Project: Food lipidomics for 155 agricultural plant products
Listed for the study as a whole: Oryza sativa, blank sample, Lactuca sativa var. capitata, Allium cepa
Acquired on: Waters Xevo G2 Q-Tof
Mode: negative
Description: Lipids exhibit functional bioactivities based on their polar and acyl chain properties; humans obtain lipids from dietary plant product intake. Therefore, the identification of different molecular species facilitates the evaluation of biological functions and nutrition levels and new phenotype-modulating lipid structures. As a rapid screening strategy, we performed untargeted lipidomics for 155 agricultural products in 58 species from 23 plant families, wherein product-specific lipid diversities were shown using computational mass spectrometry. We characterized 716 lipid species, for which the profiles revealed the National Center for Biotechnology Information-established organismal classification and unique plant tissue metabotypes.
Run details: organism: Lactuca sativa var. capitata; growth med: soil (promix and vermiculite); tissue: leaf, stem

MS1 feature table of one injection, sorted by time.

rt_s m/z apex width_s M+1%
121 210.947 2.4e2 2 -
121 137.007 2.0e2 2 -
121 672.474 1.5e2 3 -
122 199.165 6.5e2 3 -
122 320.716 3.2e2 4 -
122 103.035 3.0e2 1 -
122 695.466 2.9e2 2 -
122 448.048 2.5e2 2 -
122 164.834 2.2e2 3 -
122 658.412 4.9e2 4 -
122 103.041 2.8e2 4 -
122 714.415 1.9e2 2 -
122 164.838 1.9e2 2 -
123 287.212 3.7e2 1 -
123 221.843 3.3e2 2 -
123 112.999 2.3e2 1 -
123 255.820 2.1e2 2 -
123 132.865 2.0e2 1 -
123 219.848 3.3e2 2 -
123 134.867 2.1e2 3 -
123 199.799 1.9e2 2 -
123 322.713 1.7e2 2 -
123 713.412 3.1e2 2 -
123 143.863 2.7e2 1 -
123 671.458 2.8e2 3 -
123 740.414 2.6e2 1 -
123 210.953 2.5e2 2 -
124 162.840 6.2e2 7 -
124 693.436 3.6e2 2 -
124 141.866 5.0e2 3 -
124 655.201 4.2e2 2 -
124 446.052 1.7e2 2 -
124 657.206 1.6e2 3 -
124 739.421 2.3e2 1 -
125 915.491 3.8e2 2 -
125 199.802 3.7e2 2 -
126 195.811 6.7e2 6 -
126 768.445 6.9e2 3 -
126 137.011 1.7e2 2 -
126 221.843 3.2e2 2 -
126 695.468 2.9e2 1 -
126 142.884 1.7e2 4 -
127 866.394 3.0e2 2 -
127 869.489 2.8e2 2 -
127 199.806 3.3e2 2 -
127 144.880 3.2e2 2 -
127 189.856 2.0e2 1 -
127 674.405 2.3e2 3 -
128 141.867 2.7e2 4 -
128 123.059 2.0e2 3 -
128 134.034 1.8e2 2 -
129 180.838 5.8e2 4 -
129 695.464 4.2e2 6 -
129 696.456 2.0e2 2 -
129 678.363 1.7e2 2 -
129 662.329 5.3e2 5 -
129 320.709 2.6e2 3 -
129 1058.673 2.3e2 2 81
129 164.838 2.1e2 4 -
129 169.878 2.0e2 4 -
129 561.280 1.8e2 3 -
130 550.354 6.1e2 5 -
130 600.342 5.5e2 4 -
131 883.515 1.8e2 3 -
131 656.400 1.8e2 4 -
131 210.949 1.7e2 3 -
131 495.298 3.4e2 4 -
131 866.500 2.4e2 1 -
131 134.031 2.0e2 2 -
132 693.443 3.3e2 5 -
132 162.838 4.5e2 2 -
132 142.879 1.8e2 2 -
132 551.354 1.8e2 3 -
132 180.919 2.8e2 5 -
132 757.434 2.5e2 1 -
132 329.047 1.9e2 3 -
132 134.865 1.7e2 3 -
132 602.348 1.9e2 5 -
132 648.398 1.6e2 2 -
133 631.393 4.3e2 4 -
133 141.871 2.6e2 2 -
133 495.291 2.5e2 2 -
133 146.940 2.6e2 1 -
134 144.877 2.9e2 1 -
134 164.836 2.2e2 3 -
134 320.717 2.5e2 2 -
134 141.868 4.2e2 1 -
134 748.472 4.0e2 2 -
134 132.868 1.7e2 3 -
134 142.884 1.6e2 3 -
135 671.462 4.0e2 8 26
135 164.841 1.8e2 2 -
135 748.486 3.3e2 2 -
135 189.858 2.5e2 6 -
135 696.449 2.1e2 2 -
135 210.948 1.8e2 2 -
135 322.718 2.0e2 4 -
136 187.860 4.8e2 7 -
136 194.082 1.7e2 4 -
136 741.432 4.0e2 2 56
136 480.129 2.7e2 3 -
136 478.141 2.1e2 1 -
137 182.923 1.8e2 2 -
137 162.839 5.0e2 3 -
137 758.384 2.3e2 2 -
137 123.057 1.5e2 6 -
137 221.845 3.9e2 3 -
137 134.867 2.0e2 4 -
137 694.461 3.0e2 1 -
137 662.416 3.0e2 2 -
138 160.842 6.1e2 6 -
138 494.310 2.0e2 2 -
138 189.857 2.1e2 4 -
138 756.452 1.8e2 3 -
138 600.338 1.6e2 2 -
138 611.382 3.0e2 2 -
139 755.438 2.2e2 2 -
139 764.475 1.9e2 2 -
139 132.869 2.6e2 2 -
139 693.452 3.7e2 8 -
139 629.375 2.7e2 5 -
140 792.443 3.5e2 5 -
140 106.038 1.7e2 2 -
140 255.824 1.7e2 2 -
140 174.958 2.3e2 2 -
140 164.837 2.0e2 2 -
140 630.396 1.9e2 2 -
140 669.442 1.6e2 4 -
140 743.413 5.7e2 2 -
140 677.415 3.7e2 3 -
140 221.843 4.9e2 5 -
141 745.417 3.0e2 2 -
141 694.461 1.6e2 2 -
141 493.288 3.5e2 2 -
141 160.842 4.7e2 4 -
141 189.863 1.9e2 2 -
142 773.455 3.5e2 2 -
142 671.471 3.4e2 1 -
142 162.841 5.2e2 4 -
142 744.420 3.8e2 1 -
142 747.456 2.4e2 3 -
142 669.449 1.8e2 2 -
142 765.443 3.8e2 3 -
142 162.839 3.7e2 2 -
142 199.802 3.5e2 3 -
142 182.922 2.2e2 3 -
143 746.460 2.7e2 5 -
143 660.420 2.2e2 4 -
143 219.843 6.8e2 1 -
143 278.223 3.9e2 2 -
143 870.511 3.6e2 2 -
143 180.922 2.0e2 4 -
143 440.052 1.6e2 2 -
143 195.807 5.4e2 1 -
143 255.825 2.8e2 2 -
144 774.453 5.9e2 3 -
144 676.413 5.1e2 2 -
144 695.474 4.0e2 2 -
144 142.882 3.8e2 1 -
144 164.834 3.1e2 3 -
144 257.823 3.0e2 3 -
144 144.882 2.8e2 3 -
145 659.416 5.7e2 6 -
145 695.465 4.4e2 2 -
145 691.437 2.8e2 1 -
145 853.475 6.2e2 3 -
145 136.048 2.3e2 2 -
145 870.462 1.9e2 2 -
145 134.866 1.7e2 4 -
146 707.431 3.2e2 2 -
146 662.400 2.4e2 4 -
146 853.462 2.9e2 4 -
146 141.868 3.6e2 6 -
146 160.841 6.2e2 2 -
146 693.443 4.6e2 2 -
146 322.716 2.0e2 4 -
147 672.470 2.1e2 4 -
147 669.429 1.6e2 5 -
147 197.810 5.6e2 3 -
147 210.947 1.6e2 3 -
148 255.825 2.0e2 2 -
149 144.880 4.4e2 3 -
149 124.055 2.0e2 6 -
149 788.504 4.0e2 3 50
149 634.410 3.1e2 2 -
149 146.879 1.8e2 2 -
150 734.382 4.1e2 2 -
150 696.475 2.0e2 4 -
150 320.721 1.8e2 2 -
150 221.839 4.2e2 4 -
150 187.864 2.6e2 3 -
151 762.227 1.6e2 2 -
151 187.860 3.7e2 2 -
151 322.713 2.9e2 1 -
151 142.880 2.3e2 6 -
151 672.465 1.6e2 1 -
152 841.498 2.6e2 1 -
152 647.414 3.8e2 3 -
152 762.249 3.4e2 2 -
152 664.418 5.1e2 3 -
152 693.458 3.7e2 1 -
152 665.435 3.6e2 2 -
152 722.468 3.3e2 1 -
152 577.374 2.2e2 5 -
152 692.438 1.9e2 2 -
152 320.714 1.9e2 2 -
152 567.359 1.8e2 2 -
152 255.819 1.6e2 4 -
153 867.508 1.6e2 2 -
153 313.235 5.3e2 3 -
153 637.380 5.8e2 2 -
153 663.424 2.2e2 3 -
153 697.472 2.2e2 5 -
153 106.038 1.6e2 2 -
153 219.845 3.9e2 5 -
154 160.842 5.1e2 4 -
154 695.457 4.1e2 3 -
154 253.217 1.7e2 3 -
154 144.884 2.3e2 1 -
154 841.481 4.4e2 2 -
154 669.464 2.4e2 2 -
154 195.812 6.4e2 3 -
154 187.864 2.4e2 2 -
154 854.470 2.1e2 2 -
154 670.461 2.0e2 3 -
155 162.838 6.3e2 7 -
155 144.878 3.8e2 4 -
155 751.457 3.2e2 3 -
155 772.477 2.2e2 1 -
155 671.463 6.2e2 4 -
155 197.811 6.5e2 2 -
155 662.411 3.0e2 2 -
155 868.500 2.9e2 3 -
155 647.393 2.4e2 3 -
156 695.463 5.9e2 2 -
156 851.521 4.8e2 4 -
156 199.804 4.8e2 3 -
156 693.451 4.2e2 2 -
156 867.510 4.1e2 2 -
156 747.471 2.4e2 2 -
156 873.538 6.3e2 2 -
157 851.506 5.3e2 3 -
157 805.511 2.0e2 2 -
157 924.487 1.8e2 2 -
157 849.496 1.8e2 3 -
157 142.885 1.6e2 4 -
157 852.528 3.6e2 3 -
157 853.475 7.0e2 4 -
157 882.450 5.0e2 3 -
157 106.041 1.6e2 5 -
158 855.489 3.2e2 3 -
158 852.517 2.4e2 2 -
158 160.835 4.3e2 2 -
158 137.005 2.5e2 2 -
158 221.845 2.4e2 2 -
158 696.476 2.3e2 3 -
158 873.523 3.8e2 2 -
158 693.438 3.2e2 2 -
158 257.821 2.2e2 1 -
158 187.864 2.1e2 2 -
159 160.847 2.2e2 4 -
159 669.439 2.2e2 4 -
159 144.887 1.8e2 1 -
159 696.463 2.4e2 4 -
159 164.834 1.6e2 2 -
159 695.470 4.8e2 5 -
160 141.868 2.7e2 2 -
160 187.859 1.6e2 2 -
161 989.545 3.1e2 1 -
161 143.864 1.8e2 4 -
161 142.881 1.8e2 1 -
161 951.574 6.8e2 3 -
161 160.837 4.4e2 2 -
161 134.865 2.1e2 3 -
161 647.420 2.2e2 4 -
161 762.246 3.6e2 3 -
161 999.580 3.5e2 4 -
161 769.463 2.6e2 2 -
162 952.579 4.1e2 2 -
162 1004.548 3.6e2 5 -
162 714.440 3.5e2 2 -
162 988.562 2.5e2 3 -
162 988.534 4.9e2 2 -
162 995.553 4.4e2 2 -
162 636.394 2.6e2 2 -
162 694.460 2.2e2 1 -
162 1005.544 6.2e2 2 -
162 219.845 5.4e2 5 -
162 770.455 1.7e2 5 -
162 134.035 1.5e2 2 -
162 1065.517 6.5e2 4 -
162 760.260 3.3e2 2 72
162 1031.546 3.1e2 2 -
163 257.819 2.8e2 2 -
163 1014.570 6.1e2 5 53
163 760.244 3.8e2 2 46
163 646.417 3.4e2 3 -
163 949.551 3.2e2 3 72
163 769.468 1.9e2 3 -
163 990.531 1.6e2 3 -
163 731.457 6.7e2 2 -
163 180.919 2.1e2 1 -
163 1049.536 1.9e2 2 42
163 143.867 1.8e2 2 -
163 179.840 1.6e2 4 -
163 693.446 4.2e2 6 -
163 221.839 2.9e2 3 -
164 1030.568 2.5e2 1 -
164 106.041 1.6e2 3 -
164 160.843 3.7e2 12 -
164 635.388 3.7e2 2 -
164 732.461 2.4e2 4 -
164 130.043 2.3e2 2 -
164 162.844 1.9e2 4 -
164 160.839 4.8e2 2 -
164 257.814 2.8e2 2 -
164 123.057 2.0e2 3 -
165 672.466 2.9e2 2 -
165 831.494 4.2e2 6 -
165 696.459 3.0e2 4 -
165 1050.521 2.5e2 3 -
165 697.489 1.9e2 2 -
165 669.450 2.5e2 4 -
165 849.511 5.3e2 3 -
165 221.843 3.3e2 3 -
166 847.483 3.3e2 3 -
166 327.253 6.1e2 3 -
166 180.922 2.8e2 2 -
166 769.435 2.6e2 2 -
166 758.464 2.5e2 2 -
166 199.808 5.2e2 5 -
166 829.477 2.5e2 3 -
167 762.484 7.0e2 2 -
167 855.500 2.6e2 3 -
167 164.839 1.9e2 2 -
167 557.103 3.3e2 2 -
167 885.465 2.3e2 2 -
167 858.439 5.0e2 3 -
167 773.455 3.6e2 2 -
168 830.463 2.6e2 3 -
168 757.466 5.8e2 3 -
168 693.460 5.0e2 3 -
168 257.821 2.0e2 1 -
169 691.438 2.5e2 3 -
169 695.469 5.6e2 6 52
169 838.517 4.9e2 1 -
169 858.537 1.9e2 3 -
169 320.719 5.5e2 2 -
169 870.534 1.6e2 2 -
169 859.434 1.5e2 3 -
169 123.060 4.1e2 1 -
169 827.496 3.7e2 6 -
169 669.455 3.0e2 5 -
169 182.920 2.0e2 3 -
170 761.261 2.0e2 3 -
170 759.474 1.8e2 2 -
170 180.845 6.2e2 3 -
170 855.500 2.1e2 1 -
170 853.519 1.6e2 2 -
170 918.574 3.7e2 1 -
170 134.866 2.1e2 3 -
170 672.475 1.6e2 2 -
170 162.842 2.9e2 2 -
170 757.467 2.4e2 2 -
171 695.457 4.5e2 1 -
171 835.523 3.7e2 2 -
171 221.843 3.2e2 4 -
171 953.556 2.8e2 2 -
171 830.510 2.8e2 1 -
171 144.883 4.0e2 1 -
171 928.602 2.2e2 2 -
171 745.474 3.5e2 2 -
171 746.490 2.6e2 3 -
171 759.487 2.4e2 2 -
172 786.483 3.8e2 2 -
172 162.838 3.2e2 2 -
172 320.713 2.9e2 2 -
172 664.455 1.9e2 2 -
172 774.491 1.9e2 2 -
172 672.469 2.7e2 2 -
172 760.257 3.2e2 3 -
172 999.595 1.8e2 4 -
172 1014.556 1.6e2 2 -
173 199.806 6.4e2 7 -
173 694.451 2.5e2 3 -
173 989.536 2.0e2 1 -
173 944.586 5.0e2 4 -
173 669.445 2.6e2 3 -
173 137.010 1.8e2 3 -
173 987.535 1.7e2 2 -
174 693.448 5.4e2 7 -
174 841.554 3.8e2 2 -
174 695.462 6.7e2 3 -
174 221.845 4.4e2 2 -
174 182.838 2.7e2 3 -
174 256.235 4.2e2 2 -
174 106.043 2.4e2 2 -
174 831.491 5.2e2 5 -
174 605.403 4.2e2 2 -
175 221.841 2.7e2 3 -
